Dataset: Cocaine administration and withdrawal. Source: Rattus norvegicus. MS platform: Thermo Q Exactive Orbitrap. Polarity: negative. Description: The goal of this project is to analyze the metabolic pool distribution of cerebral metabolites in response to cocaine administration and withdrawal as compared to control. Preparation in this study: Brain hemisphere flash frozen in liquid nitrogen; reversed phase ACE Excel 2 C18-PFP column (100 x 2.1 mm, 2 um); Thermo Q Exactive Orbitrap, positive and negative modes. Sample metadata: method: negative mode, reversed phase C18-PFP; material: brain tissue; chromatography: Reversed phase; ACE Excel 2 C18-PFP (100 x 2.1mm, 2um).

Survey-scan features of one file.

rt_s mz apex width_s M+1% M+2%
81 841.3 7.9e3 3 19 -
81 148.1 7.2e3 2 - -
82 401.2 3.4e4 1 23 7
82 188.0 3.0e4 2 12 -
82 116.1 1.3e4 3 - -
82 399.2 5.5e3 2 - -
82 274.1 2.7e4 2 - -
82 661.9 2.7e4 2 19 7
82 358.1 1.4e4 2 - -
82 902.3 7.4e3 2 24 -
83 194.1 3.2e4 2 19 -
83 149.1 1.4e4 2 15 -
83 178.0 9.6e3 2 - -
83 197.1 6.4e3 3 - -
83 495.0 6.0e3 2 - -
83 509.1 6.0e3 2 21 -
83 97.0 5.6e3 2 - -
83 482.2 5.3e3 2 - -
84 155.1 1.4e4 2 12 -
84 289.0 8.8e3 2 - -
84 306.1 7.8e3 3 - -
84 281.1 7.0e3 2 - -
84 190.2 6.8e3 2 - -
84 200.2 6.0e3 3 - -
84 154.1 5.7e3 2 - -
84 582.3 5.6e3 2 - -
84 384.3 5.5e3 2 - -
84 386.2 3.3e4 2 24 9
84 374.1 2.0e4 2 24 -
84 423.0 1.8e4 1 23 -
84 344.1 1.7e4 2 20 -
84 180.1 8.2e3 2 18 -
84 587.9 5.9e3 2 33 -
85 179.0 3.0e4 2 - -
85 553.9 2.6e4 1 25 -
85 329.1 2.4e4 2 20 -
85 461.3 9.2e3 3 - -
85 310.0 3.4e4 2 17 9
85 381.2 1.9e4 2 22 -
85 404.2 1.9e4 2 - -
85 298.2 7.6e3 2 - -
85 528.9 1.2e4 2 32 16
85 146.1 1.2e4 2 15 -
85 88.1 9.2e3 2 - -
85 116.1 6.9e3 2 - -
86 380.2 1.7e4 1 - -
86 547.2 6.9e3 2 - -
86 374.2 3.5e4 2 20 8
86 125.1 1.0e4 2 13 -
86 302.0 7.5e3 2 - -
86 231.2 5.4e3 3 - -
87 204.0 2.5e4 2 18 -
87 290.1 7.9e3 2 24 -
87 622.2 7.5e3 2 42 -
87 422.2 6.8e3 1 25 -
87 237.1 6.2e3 2 - -
87 159.9 6.2e3 3 - -
87 515.1 5.3e3 3 - -
87 501.2 3.7e4 2 13 -
87 454.1 1.7e4 2 23 -
87 400.1 1.0e4 2 29 -
87 206.1 9.0e3 2 - -
87 317.1 8.8e3 2 - -
88 224.1 1.3e4 2 27 -
88 118.1 8.1e3 2 - -
88 272.2 8.0e3 2 - -
88 769.1 6.4e3 3 - -
88 482.1 5.9e3 2 - -
88 494.9 1.3e4 1 - -
88 236.1 1.3e4 2 - -
88 453.2 1.1e4 2 - -
88 506.2 8.0e3 2 - -
88 394.1 6.1e3 3 - -
88 429.1 6.0e3 2 - -
89 243.2 3.2e4 2 29 -
89 440.2 8.2e3 3 36 -
89 549.3 5.7e3 2 - -
89 241.2 5.4e3 2 - -
89 350.1 3.3e4 5 17 15
89 221.1 3.0e4 2 - -
89 167.0 2.4e4 3 14 -
89 465.2 1.4e4 2 25 -
89 256.2 9.0e3 6 - -
89 166.1 6.7e3 3 - -
89 469.5 5.4e3 2 - -
89 324.2 2.0e4 2 - -
89 219.1 1.0e4 2 - -
89 289.1 8.8e3 2 - -
89 541.0 8.8e3 3 49 -
89 438.2 6.2e3 2 - -
89 235.1 5.5e3 2 - -
90 216.0 3.7e4 2 12 -
90 206.1 2.5e4 2 - -
90 419.2 1.8e4 1 13 15
90 301.2 6.4e3 2 - -
90 475.2 6.3e3 2 - -
90 622.0 2.0e4 2 - -
90 259.2 1.0e4 2 - -
90 302.2 9.3e3 2 - -
90 229.2 7.3e3 2 - -
90 389.1 6.3e3 2 - -
91 257.1 2.6e4 2 24 -
91 274.1 2.2e4 1 - -
91 476.2 1.5e4 2 31 -
91 680.0 1.0e4 2 - -
91 305.2 8.2e3 2 - -
91 228.2 1.6e4 2 - -
91 503.1 1.4e4 1 27 -
91 629.1 8.4e3 3 - -
91 627.0 7.9e3 2 - -
91 111.1 7.3e3 3 - -
91 451.1 6.4e3 2 - -
91 685.0 6.3e3 1 - -
91 634.0 6.0e3 2 - -
91 620.1 5.6e3 2 41 -
92 736.1 3.1e4 2 35 -
92 835.1 3.0e4 3 19 -
92 567.2 2.7e4 2 30 -
92 681.0 1.9e4 2 - -
92 279.1 1.1e4 2 19 -
92 598.2 9.7e3 3 - -
92 802.2 3.7e4 3 - -
92 330.1 2.8e4 2 - -
92 444.2 1.9e4 2 - -
92 712.2 8.9e3 5 - -
92 865.5 8.9e3 2 - -
93 542.7 2.8e4 2 37 -
93 208.1 1.2e4 2 - -
93 557.4 8.4e3 3 - -
93 411.1 5.5e3 2 - -
93 288.1 5.5e3 2 - -
93 264.1 7.0e3 2 - -
93 719.3 7.0e3 2 - -
94 591.2 2.8e4 4 36 10
94 859.0 2.6e4 2 45 11
94 567.1 2.3e4 2 - -
94 420.2 1.4e4 2 42 -
94 229.1 1.2e4 2 - -
94 550.9 1.2e4 3 - -
94 647.8 5.8e3 1 56 -
94 663.8 2.2e4 3 - -
94 372.2 2.1e4 2 21 -
94 378.2 1.5e4 2 - -
94 393.2 1.4e4 2 - -
94 753.2 1.3e4 2 39 18
94 713.0 9.2e3 3 56 -
94 478.0 6.2e3 1 42 -
94 634.1 5.5e3 1 - -
94 369.1 2.5e4 2 25 16
94 243.1 8.5e3 2 - -
94 971.5 5.9e3 2 - -
95 170.0 3.4e4 2 - -
95 856.4 1.5e4 3 - -
95 259.2 1.5e4 2 - -
95 934.4 9.6e3 3 - -
95 946.9 6.2e3 3 74 -
95 652.1 5.5e3 4 - -
95 694.9 3.3e4 2 25 -
95 284.1 3.2e4 3 11 -
95 977.6 3.0e4 3 32 -
95 768.9 1.8e4 2 28 22
95 896.9 9.1e3 2 32 -
95 881.9 8.3e3 2 - -
95 824.9 7.3e3 1 64 -
95 453.2 6.0e3 3 - -
95 934.9 6.0e3 3 62 -
95 870.0 5.6e3 3 51 -
96 330.1 1.3e4 2 - -
96 316.2 7.9e3 2 - -
96 587.2 6.4e3 3 39 -
96 134.1 6.0e3 2 - -
96 288.1 5.5e3 3 - -
96 295.0 5.4e3 3 - -
96 256.2 1.0e4 3 - -
96 228.1 7.3e3 2 - -
96 315.1 6.2e3 2 - -
97 383.2 2.2e4 2 - -
97 435.2 9.0e3 4 - -
97 217.1 6.2e3 2 - -
97 341.1 5.6e3 2 - -
97 393.1 1.6e4 2 24 -
97 419.2 1.2e4 2 - -
97 245.1 8.6e3 3 - -
97 325.1 7.7e3 2 - -
97 162.0 6.6e3 2 - -
98 542.3 1.5e4 2 37 -
98 436.3 1.4e4 2 - -
98 590.1 1.0e4 2 - -
98 452.1 8.5e3 6 - -
98 454.2 6.9e3 2 47 -
98 445.2 6.5e3 2 36 -
98 619.1 1.5e4 2 43 14
98 677.3 1.2e4 2 49 28
98 442.1 7.3e3 3 36 -
98 429.2 5.8e3 2 - -
98 386.2 5.7e3 2 - -
99 164.0 2.3e4 2 - -
99 485.0 1.5e4 2 - -
99 316.1 1.4e4 2 - -
99 434.2 8.2e3 14 - -
99 971.4 7.0e3 2 - -
99 555.0 5.7e3 2 - -
99 437.2 2.6e4 2 24 10
99 488.1 1.2e4 4 42 -
99 650.1 6.7e3 2 - -
99 464.1 6.4e3 2 40 -
99 421.1 5.8e3 2 38 -
99 764.2 5.7e3 2 - -
99 407.2 5.4e3 2 - -
100 933.4 3.2e4 2 49 11
100 269.1 9.6e3 3 - -
100 137.0 8.5e3 5 - -
100 777.3 7.6e3 4 - -
100 174.1 7.0e3 3 - -
100 955.4 6.8e3 2 52 -
100 250.1 3.2e4 2 - -
100 266.1 1.2e4 2 - -
100 520.0 8.8e3 3 - -
100 175.1 7.5e3 6 - -
100 350.2 5.7e3 2 27 -
101 400.1 3.7e4 2 - -
101 160.0 2.7e4 2 - -
101 259.1 2.4e4 2 17 -
101 475.1 1.6e4 2 34 -
101 635.1 9.7e3 3 52 -
101 227.2 9.6e3 2 - -
101 384.2 6.3e3 4 - -
101 229.2 1.1e4 3 - -
101 395.2 9.2e3 2 - -
102 314.1 2.9e4 3 18 -
102 761.2 1.1e4 2 - -
102 467.0 8.5e3 2 38 -
102 684.0 8.3e3 2 - -
102 263.1 6.1e3 3 - -
102 643.0 5.9e3 2 42 -
102 328.1 5.8e3 3 - -
102 194.1 1.9e4 2 17 9
102 331.2 1.0e4 2 - -
102 495.8 1.0e4 1 - -
102 375.2 5.7e3 2 - -
102 477.1 5.5e3 2 42 -
102 257.1 1.6e4 2 - -
102 256.3 1.4e4 4 - -
102 125.0 1.0e4 2 - -
102 447.3 1.0e4 2 - -
102 496.9 5.4e3 1 53 -
103 258.2 1.9e4 2 - -
103 499.2 9.4e3 2 - -
103 410.1 3.4e4 2 - -
103 400.1 2.9e4 2 39 -
103 288.1 1.3e4 1 - -
103 549.2 7.0e3 3 - -
103 251.2 5.8e3 2 - -
104 362.2 1.1e4 2 34 -
104 469.3 6.8e3 2 - -
104 383.2 2.3e4 2 25 15
104 651.0 6.0e3 3 - -
105 535.0 3.6e4 3 33 15
105 208.1 3.3e4 2 16 -
105 547.0 1.3e4 2 - -
105 557.2 1.1e4 2 48 -
105 365.1 1.0e4 2 37 -
105 684.9 9.0e3 1 62 -
105 289.0 6.8e3 2 - -
105 825.2 5.9e3 2 - -
105 695.9 5.9e3 2 - -
105 694.0 8.5e3 2 60 -
106 313.1 3.6e4 2 - -
106 560.0 1.8e4 2 27 18
106 542.0 1.4e4 2 - -
106 257.1 1.1e4 3 - -
106 782.3 7.6e3 3 50 -
106 582.2 5.8e3 3 53 -
106 620.3 5.6e3 2 - -
107 130.0 2.1e4 2 - -
107 458.2 1.9e4 2 14 -
107 684.2 1.5e4 2 48 29
107 738.8 1.2e4 1 44 -
107 467.1 1.1e4 2 - -
107 901.9 1.0e4 2 47 24
107 593.3 1.0e4 2 45 -
107 522.1 8.2e3 4 37 -
107 200.2 7.8e3 1 - -
107 724.1 5.7e3 2 - -
107 661.8 3.7e4 2 29 14
107 607.2 3.6e4 3 26 -
107 900.0 2.6e4 2 46 -
107 190.1 1.8e4 2 16 -
107 609.3 1.4e4 3 32 13
107 977.0 1.1e4 2 78 -
107 592.4 7.6e3 2 - -
107 551.2 5.6e3 4 - -
107 751.0 5.5e3 2 - -
108 258.2 1.5e4 3 - -
108 390.1 1.4e4 3 26 18
108 922.2 7.8e3 2 49 -
108 899.4 7.3e3 3 - -
108 705.0 6.4e3 2 - -
109 971.2 5.4e3 2 - -
109 153.1 1.4e4 2 12 -
109 653.0 1.0e4 1 - -
109 187.2 8.2e3 2 - -
109 428.2 7.5e3 2 - -
109 489.1 6.4e3 3 - -
109 636.9 6.0e3 2 - -
110 443.2 1.1e4 2 46 15
110 593.0 9.1e3 2 - -
110 374.1 7.5e3 3 - -
110 597.9 6.9e3 2 - -
110 240.1 6.5e3 2 - -
110 759.1 2.1e4 2 20 17
110 341.1 2.0e4 2 - -
110 436.2 1.7e4 3 33 -
110 386.2 6.6e3 6 - -
111 270.1 1.2e4 2 21 -
111 368.2 6.0e3 2 - -
111 352.1 3.4e4 2 19 -
111 286.1 5.6e3 3 - -
112 272.0 2.1e4 2 19 -
112 530.4 6.7e3 4 - -
113 241.0 2.5e4 2 18 -
113 125.0 1.7e4 2 - -
113 356.1 1.3e4 2 - -
113 650.2 6.4e3 2 44 -
113 414.1 3.5e4 2 29 -
113 499.2 3.2e4 2 37 10
113 331.2 1.4e4 2 - -
113 274.1 1.4e4 2 - -
113 296.2 1.2e4 2 - -
113 239.1 1.1e4 3 - -
113 529.2 8.7e3 1 - -
113 332.2 8.6e3 2 - -
113 775.1 8.4e3 1 - -
113 337.0 8.4e3 3 - -
113 648.1 6.6e3 2 - -
113 349.2 6.5e3 5 - -
114 345.1 3.4e4 3 25 16
114 344.4 2.7e4 2 - -
114 215.2 2.1e4 2 - -
114 540.4 1.6e4 2 57 -
114 367.3 1.6e4 2 - -
114 551.2 1.5e4 3 41 -
114 231.1 1.5e4 2 - -
114 596.2 1.3e4 2 49 -
114 491.1 1.1e4 2 48 -
114 716.4 1.1e4 1 - -
114 385.2 1.1e4 3 - -
114 318.2 1.1e4 2 - -
114 154.0 1.1e4 2 - -
114 560.3 1.0e4 2 - -
114 315.2 9.6e3 2 - -
114 387.3 8.6e3 2 - -
114 531.3 6.4e3 5 - -
114 208.1 5.9e3 4 - -
114 490.2 5.8e3 2 - -
114 542.3 5.5e3 4 - -
114 249.0 3.1e4 2 15 13
114 245.2 2.4e4 2 22 15
114 187.2 1.5e4 2 - -
114 192.1 7.3e3 3 - -
114 170.2 6.9e3 3 - -
114 990.1 6.0e3 4 - -
114 592.2 5.9e3 3 - -
114 521.3 5.8e3 2 50 -
114 753.3 5.8e3 2 53 -
114 457.2 5.5e3 2 - -
114 364.2 5.4e3 2 - -
115 240.2 9.4e3 2 - -
115 413.1 8.3e3 6 - -
115 379.3 7.5e3 4 - -
115 532.3 5.8e3 2 - -
115 359.2 5.6e3 3 - -
115 210.1 9.3e3 2 - -
115 940.2 7.2e3 2 - -
115 691.3 6.7e3 4 - -
115 298.2 6.2e3 3 - -
115 524.3 6.0e3 4 - -
115 523.2 5.8e3 3 - -
115 711.2 5.6e3 3 - -
115 167.1 5.4e3 5 - -
115 683.1 2.1e4 2 38 -
115 351.2 1.1e4 2 - -
115 147.1 9.7e3 2 - -
115 322.2 8.2e3 3 32 -
115 314.2 7.9e3 3 - -
115 308.2 7.6e3 4 - -
115 259.1 7.2e3 3 - -
115 325.1 7.2e3 3 - -
115 732.3 6.9e3 2 - -
115 556.1 6.1e3 2 - -
115 572.1 6.0e3 3 - -
115 536.2 6.0e3 3 - -
115 258.2 5.8e3 6 - -
115 563.2 5.7e3 3 - -
115 737.2 5.4e3 4 63 -
116 293.1 1.9e4 2 - -
116 516.2 1.1e4 2 49 -
116 335.2 6.5e3 3 - -
116 328.4 5.5e3 2 - -
116 355.2 5.8e3 3 - -
